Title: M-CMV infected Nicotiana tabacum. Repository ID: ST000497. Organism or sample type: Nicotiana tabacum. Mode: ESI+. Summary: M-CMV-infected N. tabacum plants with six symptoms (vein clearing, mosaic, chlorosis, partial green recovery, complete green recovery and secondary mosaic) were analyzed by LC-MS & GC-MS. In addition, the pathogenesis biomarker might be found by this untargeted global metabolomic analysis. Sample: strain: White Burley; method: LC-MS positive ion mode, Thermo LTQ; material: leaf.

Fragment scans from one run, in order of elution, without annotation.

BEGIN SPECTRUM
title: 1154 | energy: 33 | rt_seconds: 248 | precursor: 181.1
125.1 3, 133.0 8, 134.0 14, 135.0 3, 163.0 100
END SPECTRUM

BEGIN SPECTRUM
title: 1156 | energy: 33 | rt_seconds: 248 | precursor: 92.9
91.9 42, 93.0 100
END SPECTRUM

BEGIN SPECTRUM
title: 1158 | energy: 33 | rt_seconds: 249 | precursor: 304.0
199.1 19, 241.2 2, 285.8 12, 286.8 100
END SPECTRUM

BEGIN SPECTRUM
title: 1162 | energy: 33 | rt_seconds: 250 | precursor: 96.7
95.9 100, 97.0 58
END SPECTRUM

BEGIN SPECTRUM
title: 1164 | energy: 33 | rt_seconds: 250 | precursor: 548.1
385.3 2, 414.2 3, 531.2 100
END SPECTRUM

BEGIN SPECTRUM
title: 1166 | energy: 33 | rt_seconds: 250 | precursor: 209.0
108.8 31, 123.0 6, 135.0 12, 153.0 13, 173.0 7
191.1 100
END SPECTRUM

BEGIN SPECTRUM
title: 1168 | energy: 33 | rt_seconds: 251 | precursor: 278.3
90.9 13, 104.9 14, 117.0 17, 155.0 10, 179.1 2
191.1 10, 205.2 2, 233.2 100, 234.2 16
END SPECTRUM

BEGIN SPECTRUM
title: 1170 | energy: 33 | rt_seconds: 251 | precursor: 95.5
94.9 68, 95.9 100
END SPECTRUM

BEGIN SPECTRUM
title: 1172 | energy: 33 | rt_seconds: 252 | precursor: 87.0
68.9 1, 86.9 100
END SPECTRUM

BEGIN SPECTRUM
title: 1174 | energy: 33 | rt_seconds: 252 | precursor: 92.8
60.9 3, 61.9 1, 63.8 2, 74.8 1, 90.9 1
93.0 100
END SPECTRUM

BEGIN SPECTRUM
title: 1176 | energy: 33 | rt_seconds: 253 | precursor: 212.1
195.0 100
END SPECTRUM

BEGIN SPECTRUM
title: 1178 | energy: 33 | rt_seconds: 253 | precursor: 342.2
325.1 100
END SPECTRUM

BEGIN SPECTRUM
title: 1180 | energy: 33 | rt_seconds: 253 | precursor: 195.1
133.1 8, 133.9 100, 135.0 31
END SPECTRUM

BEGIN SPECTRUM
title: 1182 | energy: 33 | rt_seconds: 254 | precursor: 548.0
353.2 12, 354.4 13, 355.3 6, 367.5 3, 368.5 4
385.1 2, 414.1 4, 485.5 4, 486.5 2, 501.0 7
501.9 2, 502.6 3, 503.4 4, 511.8 3, 514.7 4
515.4 4, 516.4 3, 528.4 4, 529.4 10, 530.3 51
531.2 100
END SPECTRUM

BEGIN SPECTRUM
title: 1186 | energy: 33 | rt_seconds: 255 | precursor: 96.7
68.9 1, 96.9 100
END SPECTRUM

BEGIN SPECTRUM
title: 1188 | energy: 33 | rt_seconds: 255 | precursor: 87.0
68.9 1, 86.9 100
END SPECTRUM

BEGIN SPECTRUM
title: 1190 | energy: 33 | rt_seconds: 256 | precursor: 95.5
94.9 58, 95.8 100
END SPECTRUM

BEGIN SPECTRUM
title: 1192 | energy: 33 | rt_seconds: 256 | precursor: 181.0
132.1 6, 133.0 67, 134.0 100, 135.0 20, 149.0 4
160.9 3, 162.0 5, 163.0 41, 164.0 2
END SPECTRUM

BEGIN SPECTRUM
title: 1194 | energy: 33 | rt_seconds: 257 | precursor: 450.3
433.4 100
END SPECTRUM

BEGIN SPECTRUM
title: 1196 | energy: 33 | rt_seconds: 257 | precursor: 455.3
239.1 10, 257.1 3, 275.3 3, 309.3 8, 311.2 6
316.1 2, 327.3 100, 328.3 18, 367.3 11, 370.2 2
385.3 12, 386.2 5, 409.4 3, 411.4 31, 412.4 3
419.2 3, 424.2 2, 433.9 3, 436.5 7, 437.4 15
END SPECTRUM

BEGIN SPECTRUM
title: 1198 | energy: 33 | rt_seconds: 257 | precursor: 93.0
60.9 4, 65.0 1, 73.8 1, 92.9 100
END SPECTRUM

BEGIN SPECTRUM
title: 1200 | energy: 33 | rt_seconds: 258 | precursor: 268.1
80.9 2, 90.9 5, 137.1 3, 146.9 2, 171.2 7
192.0 3, 193.1 3, 205.4 3, 210.9 4, 215.0 3
221.1 5, 222.0 7, 223.1 7, 225.0 2, 231.3 3
233.1 100, 234.9 3, 236.1 2, 237.3 2, 249.2 12
250.3 13, 251.1 29
END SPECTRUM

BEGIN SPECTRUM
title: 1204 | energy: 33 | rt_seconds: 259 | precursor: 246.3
87.9 15, 102.0 12, 105.8 16, 202.4 6, 228.2 100
229.2 17
END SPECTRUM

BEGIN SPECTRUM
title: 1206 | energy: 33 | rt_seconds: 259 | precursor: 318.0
167.0 7, 185.1 77, 225.2 2, 229.3 3, 247.1 62
265.2 84, 283.0 100, 285.1 2, 289.1 6, 299.2 7
300.3 15, 301.3 2
END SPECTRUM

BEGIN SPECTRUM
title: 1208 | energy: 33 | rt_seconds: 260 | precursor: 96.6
95.9 100, 97.0 51
END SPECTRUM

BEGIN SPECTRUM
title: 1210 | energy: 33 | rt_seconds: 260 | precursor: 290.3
228.2 100, 229.3 16, 272.2 9, 273.4 2
END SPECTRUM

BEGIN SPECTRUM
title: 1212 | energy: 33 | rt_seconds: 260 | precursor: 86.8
58.9 1, 68.9 1, 86.9 100
END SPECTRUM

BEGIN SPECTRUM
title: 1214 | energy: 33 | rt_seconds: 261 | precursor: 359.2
312.2 9, 313.2 100, 314.1 4, 316.2 6, 317.2 25
318.2 2
END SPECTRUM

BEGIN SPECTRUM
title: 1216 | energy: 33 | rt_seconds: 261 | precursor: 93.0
60.9 1, 92.8 100
END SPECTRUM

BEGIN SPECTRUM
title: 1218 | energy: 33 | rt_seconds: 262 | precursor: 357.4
150.2 4, 163.2 4, 185.1 34, 195.1 37, 241.1 6
245.1 6, 259.1 6, 267.2 4, 285.3 4, 287.1 5
296.2 4, 310.6 7, 311.4 23, 312.3 100, 315.3 8
316.3 33, 321.2 10, 325.3 6, 338.4 13, 339.3 24
340.4 13, 341.6 6
END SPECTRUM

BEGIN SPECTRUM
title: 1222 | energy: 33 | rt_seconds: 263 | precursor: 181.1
132.0 4, 133.0 69, 133.9 100, 135.0 22, 148.9 4
161.2 3, 162.1 7, 163.0 28, 164.1 3
END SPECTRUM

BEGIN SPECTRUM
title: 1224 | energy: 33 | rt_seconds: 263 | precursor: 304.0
198.6 2, 199.2 17, 269.3 3, 271.2 2, 272.2 2
285.5 6, 286.1 7, 286.8 100
END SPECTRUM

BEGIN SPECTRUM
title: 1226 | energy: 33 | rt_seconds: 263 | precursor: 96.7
69.1 1, 97.0 100
END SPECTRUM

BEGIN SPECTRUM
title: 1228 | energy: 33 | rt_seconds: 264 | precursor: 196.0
134.0 5, 135.0 3, 163.0 26, 163.8 100, 167.0 2
168.1 5, 177.0 6, 178.1 7, 179.0 5, 182.0 4
END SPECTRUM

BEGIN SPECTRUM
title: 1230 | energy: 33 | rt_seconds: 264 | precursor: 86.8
68.9 1, 86.9 100
END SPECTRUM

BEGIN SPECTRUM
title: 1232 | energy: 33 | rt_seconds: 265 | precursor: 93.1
60.9 2, 93.2 100
END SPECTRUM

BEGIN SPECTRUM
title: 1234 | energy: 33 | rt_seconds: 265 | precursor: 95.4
63.0 1, 68.0 1, 95.8 100
END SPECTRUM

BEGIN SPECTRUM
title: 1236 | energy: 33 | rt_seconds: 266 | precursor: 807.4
492.4 3, 522.3 7, 613.4 44, 645.4 100, 652.4 5
684.4 21, 775.4 56
END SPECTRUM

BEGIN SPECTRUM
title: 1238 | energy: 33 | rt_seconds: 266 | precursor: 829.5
675.6 3, 676.5 3, 753.6 3, 797.5 100, 798.5 36
END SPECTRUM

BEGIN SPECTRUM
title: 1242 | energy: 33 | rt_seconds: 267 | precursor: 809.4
613.4 23, 614.4 15, 615.4 3, 645.3 17, 646.4 9
652.4 3, 653.5 2, 684.4 6, 685.4 3, 775.5 100
776.5 65, 777.5 16
END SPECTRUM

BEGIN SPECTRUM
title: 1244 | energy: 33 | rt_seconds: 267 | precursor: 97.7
55.0 2, 69.0 2, 69.9 1, 97.9 100
END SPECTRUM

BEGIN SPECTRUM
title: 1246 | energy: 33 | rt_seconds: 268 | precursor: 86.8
68.9 1, 86.9 100
END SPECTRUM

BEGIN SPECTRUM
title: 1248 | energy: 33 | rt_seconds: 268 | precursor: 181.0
132.0 4, 132.9 63, 134.0 100, 135.0 20, 148.9 4
160.8 2, 161.9 5, 163.0 38, 163.9 3
END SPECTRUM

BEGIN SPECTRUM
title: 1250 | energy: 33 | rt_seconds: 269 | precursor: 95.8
67.0 1, 68.1 1, 91.0 1, 95.8 100
END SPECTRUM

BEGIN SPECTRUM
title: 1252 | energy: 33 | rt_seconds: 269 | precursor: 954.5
627.4 8, 639.3 12, 669.5 10, 760.5 7, 791.6 11
792.5 100, 793.6 4, 831.6 12, 922.5 7
END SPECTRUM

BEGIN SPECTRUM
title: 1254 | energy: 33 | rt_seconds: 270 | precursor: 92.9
60.9 2, 73.9 1, 74.8 2, 92.8 100
END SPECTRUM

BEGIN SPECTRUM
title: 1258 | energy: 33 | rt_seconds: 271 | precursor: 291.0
108.9 4, 137.1 2, 167.1 100, 197.1 10, 207.1 4
228.1 2, 233.2 20, 255.1 3, 272.4 7, 273.3 15
END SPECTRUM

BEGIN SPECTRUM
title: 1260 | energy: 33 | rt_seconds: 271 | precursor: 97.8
55.0 2, 68.9 3, 69.9 1, 95.1 1, 98.0 100
END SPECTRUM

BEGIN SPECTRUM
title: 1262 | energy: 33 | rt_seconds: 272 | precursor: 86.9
68.9 1, 86.9 100
END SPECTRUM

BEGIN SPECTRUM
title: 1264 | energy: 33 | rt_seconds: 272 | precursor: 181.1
132.1 6, 133.1 63, 134.0 100, 134.9 20, 149.0 4
160.9 3, 162.1 6, 163.1 25, 164.1 3
END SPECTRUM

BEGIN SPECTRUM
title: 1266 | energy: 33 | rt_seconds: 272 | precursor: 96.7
95.9 100, 96.8 54
END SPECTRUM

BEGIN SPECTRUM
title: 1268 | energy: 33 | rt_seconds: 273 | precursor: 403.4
190.1 20, 191.2 3, 208.1 5, 216.2 8, 217.2 3
234.0 73, 235.1 8, 312.4 4, 313.2 18, 314.1 3
339.3 4, 356.2 9, 357.2 67, 358.3 19, 359.2 29
360.3 5, 384.2 15, 385.2 100, 386.3 25
END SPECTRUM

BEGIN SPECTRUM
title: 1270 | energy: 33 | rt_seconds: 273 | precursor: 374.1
235.1 16, 253.2 6, 339.0 8, 357.1 100
END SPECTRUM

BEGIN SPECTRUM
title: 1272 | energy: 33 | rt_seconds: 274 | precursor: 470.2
453.4 100
END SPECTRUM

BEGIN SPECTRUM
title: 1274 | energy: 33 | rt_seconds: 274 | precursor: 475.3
209.0 8, 221.8 16, 261.5 10, 277.4 16, 304.1 9
335.1 10, 347.3 36, 385.6 10, 387.3 13, 388.2 9
405.5 38, 408.2 9, 428.1 27, 429.2 9, 431.6 40
432.4 17, 439.4 11, 440.5 8, 456.4 45, 457.5 100
458.5 23, 462.4 8
END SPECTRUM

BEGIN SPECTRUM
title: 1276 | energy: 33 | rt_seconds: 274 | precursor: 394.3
191.1 10, 209.1 84, 377.1 100
END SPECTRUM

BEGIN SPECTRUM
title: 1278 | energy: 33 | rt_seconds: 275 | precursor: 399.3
139.2 7, 195.4 14, 211.6 12, 259.8 20, 277.4 7
309.0 39, 310.2 7, 313.1 9, 325.2 40, 331.0 8
338.3 8, 339.4 58, 340.5 15, 342.5 20, 348.9 12
353.2 7, 362.3 13, 363.4 20, 366.4 17, 380.2 25
381.3 100, 382.1 15
END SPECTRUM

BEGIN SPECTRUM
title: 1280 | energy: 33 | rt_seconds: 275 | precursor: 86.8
85.9 72, 86.9 100
END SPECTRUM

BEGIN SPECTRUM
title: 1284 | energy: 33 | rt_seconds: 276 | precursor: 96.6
95.9 100, 96.8 52
END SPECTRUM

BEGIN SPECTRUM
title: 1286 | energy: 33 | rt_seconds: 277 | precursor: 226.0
209.1 100
END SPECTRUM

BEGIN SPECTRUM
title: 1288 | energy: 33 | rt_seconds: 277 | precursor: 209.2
133.1 17, 134.1 100, 135.0 39, 136.1 4
END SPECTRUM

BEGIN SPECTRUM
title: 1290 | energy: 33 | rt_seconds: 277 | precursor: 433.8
243.5 33, 257.4 12, 297.0 17, 299.2 12, 313.4 32
337.2 12, 373.0 28, 374.4 14, 378.9 15, 380.4 18
387.5 17, 389.3 20, 390.3 17, 397.5 40, 398.6 61
401.4 52, 402.5 14, 404.8 21, 414.6 17, 415.3 100
416.1 37, 419.4 15
END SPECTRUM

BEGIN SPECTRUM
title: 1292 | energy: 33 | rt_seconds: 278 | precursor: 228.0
210.2 100, 211.2 4
END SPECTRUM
